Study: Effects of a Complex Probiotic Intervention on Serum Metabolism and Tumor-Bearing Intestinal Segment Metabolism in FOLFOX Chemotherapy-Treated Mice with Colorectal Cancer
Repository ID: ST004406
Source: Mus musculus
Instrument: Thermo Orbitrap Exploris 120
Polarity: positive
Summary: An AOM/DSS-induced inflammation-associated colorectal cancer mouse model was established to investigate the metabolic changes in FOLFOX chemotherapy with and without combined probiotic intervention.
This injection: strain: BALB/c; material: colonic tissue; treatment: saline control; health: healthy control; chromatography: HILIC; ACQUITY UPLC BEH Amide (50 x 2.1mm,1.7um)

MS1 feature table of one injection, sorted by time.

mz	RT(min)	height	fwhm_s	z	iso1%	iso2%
102.066	2.24	1.5e6	10	-	-	-
496.340	2.24	1.5e6	4	1	25	-
482.325	2.24	1.2e6	3	1	21	-
346.259	2.24	1.1e6	3	-	-	-
258.170	2.24	9.6e5	5	1	15	-
484.340	2.24	6.7e5	3	1	29	-
248.103	2.24	5.6e5	3	-	-	-
112.062	2.24	4.5e5	26	-	-	-
149.071	2.24	3.4e5	27	-	-	-
424.306	2.24	3.2e5	4	-	-	-
332.182	2.24	3.1e5	6	-	-	-
173.140	2.24	2.7e5	11	-	-	-
328.212	2.24	2.3e5	4	-	-	-
102.091	2.25	2.3e6	13	1	5	-
141.113	2.25	6.5e5	16	-	-	-
396.177	2.25	4.7e5	5	1	23	-
207.113	2.25	3.0e5	3	-	-	-
129.102	2.26	1.0e6	4	-	-	-
470.324	2.26	3.4e5	3	-	-	-
154.061	2.26	2.6e5	5	-	-	-
122.071	2.26	2.5e5	20	-	-	-
415.303	2.26	2.4e5	3	-	-	-
251.106	2.28	1.4e6	5	1	10	-
456.309	2.28	1.0e6	3	-	-	-
140.118	2.28	7.9e5	25	-	-	-
388.269	2.28	2.6e5	3	-	-	-
114.102	2.28	2.5e5	3	-	-	-
258.108	2.29	3.0e6	4	1	10	-
328.223	2.29	1.5e6	6	1	17	-
126.066	2.29	7.3e5	4	-	-	-
318.227	2.29	5.6e5	3	-	-	-
186.076	2.29	4.8e5	7	-	-	-
170.129	2.29	4.0e5	5	-	-	-
118.122	2.29	3.6e5	3	-	-	-
292.158	2.29	2.3e5	3	-	-	-
260.053	2.30	2.9e6	6	1	8	8
204.087	2.30	1.7e6	7	1	8	-
70.065	2.30	9.9e5	3	-	-	-
222.097	2.30	9.1e5	7	1	7	-
112.087	2.30	9.0e5	3	-	-	-
